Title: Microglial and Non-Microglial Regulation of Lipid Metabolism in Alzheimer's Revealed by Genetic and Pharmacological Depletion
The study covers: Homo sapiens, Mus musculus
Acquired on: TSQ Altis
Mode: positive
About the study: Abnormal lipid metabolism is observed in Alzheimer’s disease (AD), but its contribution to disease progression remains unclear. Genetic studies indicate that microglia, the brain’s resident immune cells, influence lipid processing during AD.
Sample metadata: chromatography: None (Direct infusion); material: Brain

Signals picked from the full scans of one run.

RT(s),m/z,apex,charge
391,911.8,3.9e5,-
392,943.3,4.5e5,-
392,658.6,4.3e5,-
392,701.7,4.2e5,-
392,659.4,5.2e5,-
392,635.9,4.3e5,-
393,629.4,8.5e5,-
393,919.6,6.1e5,-
393,628.2,5.2e5,-
393,958.5,4.2e5,-
393,978.7,3.9e5,-
393,905.3,3.9e5,-
394,777.1,4.4e5,-
394,645.0,4.1e5,-
395,610.7,9.7e5,-
395,611.8,6.2e5,-
395,700.5,5.7e5,-
395,915.3,4.0e5,-
395,861.3,4.0e5,-
395,642.8,3.9e5,-
396,944.6,4.6e5,-
396,703.2,3.9e5,-
396,870.0,3.9e5,-
396,868.4,6.3e5,-
396,867.2,5.5e5,-
396,982.2,4.0e5,1
397,880.5,4.5e5,-
397,965.2,4.3e5,1
397,707.8,4.0e5,-
397,879.6,3.9e5,-
398,945.6,5.2e5,-
398,627.4,4.5e5,-
399,641.0,5.3e5,1
399,985.3,4.1e5,-
400,749.1,6.9e5,-
400,679.1,6.5e5,-
400,624.7,5.3e5,-
400,652.9,5.0e5,-
400,626.4,4.7e5,-
400,902.0,4.2e5,-
400,655.3,4.2e5,-
400,820.9,4.0e5,-
400,723.6,5.5e5,-
400,603.1,5.3e5,-
400,635.1,4.7e5,-
401,876.5,4.8e5,-
401,760.1,4.5e5,-
401,676.1,4.2e5,-
401,831.7,4.0e5,-
401,984.2,4.0e5,-
401,983.0,3.9e5,-
402,873.8,4.6e5,-
402,911.6,4.1e5,-
402,880.0,3.8e5,-
402,957.4,3.8e5,-
403,703.6,7.2e5,-
403,934.0,5.4e5,-
403,609.5,4.9e5,-
403,606.9,4.5e5,-
404,837.7,4.7e5,-
404,891.0,4.3e5,-
404,704.9,4.0e5,-
404,656.3,4.0e5,-
404,623.0,3.9e5,-
404,918.5,5.0e5,-
404,706.9,4.2e5,-
405,720.4,6.7e5,-
405,761.8,4.7e5,-
405,747.2,4.3e5,-
405,718.6,4.0e5,-
405,951.4,3.8e5,-
406,872.6,6.9e5,-
407,734.7,5.3e5,-
407,846.3,4.8e5,-
407,930.1,4.1e5,-
408,938.4,5.2e5,-
408,828.3,4.1e5,-
408,657.6,3.9e5,-
409,906.3,6.6e5,-
410,866.7,4.8e5,-
410,612.4,4.3e5,-
410,756.7,4.2e5,-
410,652.4,4.0e5,-
410,683.2,3.9e5,-
411,830.2,4.4e5,-
412,986.2,5.4e5,-
412,870.3,4.7e5,-
412,889.0,4.5e5,-
412,859.9,3.9e5,-
412,864.9,3.8e5,-
412,869.5,4.4e5,-
412,881.0,4.0e5,-
412,894.5,3.9e5,-
413,974.3,5.0e5,-
413,617.2,4.3e5,-
413,912.9,4.1e5,-
414,759.3,5.1e5,-
414,916.6,4.4e5,-
415,778.9,3.9e5,-
416,677.3,4.2e5,-
